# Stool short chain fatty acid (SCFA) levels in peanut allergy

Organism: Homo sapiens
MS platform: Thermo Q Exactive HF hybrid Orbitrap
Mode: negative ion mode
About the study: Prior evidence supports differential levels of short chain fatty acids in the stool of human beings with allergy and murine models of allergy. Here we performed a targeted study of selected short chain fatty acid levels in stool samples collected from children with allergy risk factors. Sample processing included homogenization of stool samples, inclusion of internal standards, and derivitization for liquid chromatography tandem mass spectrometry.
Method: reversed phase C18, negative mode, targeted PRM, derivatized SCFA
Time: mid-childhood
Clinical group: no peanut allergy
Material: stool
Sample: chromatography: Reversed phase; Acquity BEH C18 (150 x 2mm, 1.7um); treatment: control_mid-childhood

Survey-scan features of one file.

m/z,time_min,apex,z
445.9389,6.66,5.0e3,-
329.1108,6.66,1.8e4,-
290.8738,6.67,6.5e3,-
191.1073,6.67,5.8e3,-
302.0918,6.68,7.8e3,-
231.9555,6.68,5.4e3,-
164.8948,6.68,5.2e3,-
174.9967,6.68,2.5e4,-
181.0160,6.68,1.2e4,-
288.0744,6.68,5.4e3,-
166.9426,6.68,5.1e3,-
199.8992,6.68,8.3e3,-
201.9058,6.68,5.9e3,-
380.9233,6.68,5.2e3,-
385.2238,6.69,2.5e4,-
432.2371,6.69,2.2e4,1
386.2323,6.69,1.6e4,-
422.2087,6.69,1.1e4,-
166.0138,6.69,6.0e3,-
198.9222,6.69,5.8e3,-
421.2007,6.69,5.3e3,-
449.2276,6.69,2.8e4,1
249.0323,6.69,1.3e4,-
292.0943,6.69,5.7e3,-
228.9941,6.69,5.7e3,-
156.9868,6.69,5.0e3,-
471.2032,6.70,1.7e4,-
473.1546,6.70,7.3e3,-
183.9126,6.70,5.8e3,-
448.2196,6.70,1.3e4,-
288.9149,6.70,5.1e3,-
367.0722,6.71,9.6e3,-
250.0835,6.71,5.8e3,-
456.8794,6.71,5.4e3,-
292.8707,6.71,5.3e3,-
220.0726,6.71,7.0e3,-
170.8703,6.71,6.0e3,-
382.0874,6.72,3.6e4,1
178.0616,6.72,3.2e4,-
196.9435,6.72,5.4e3,-
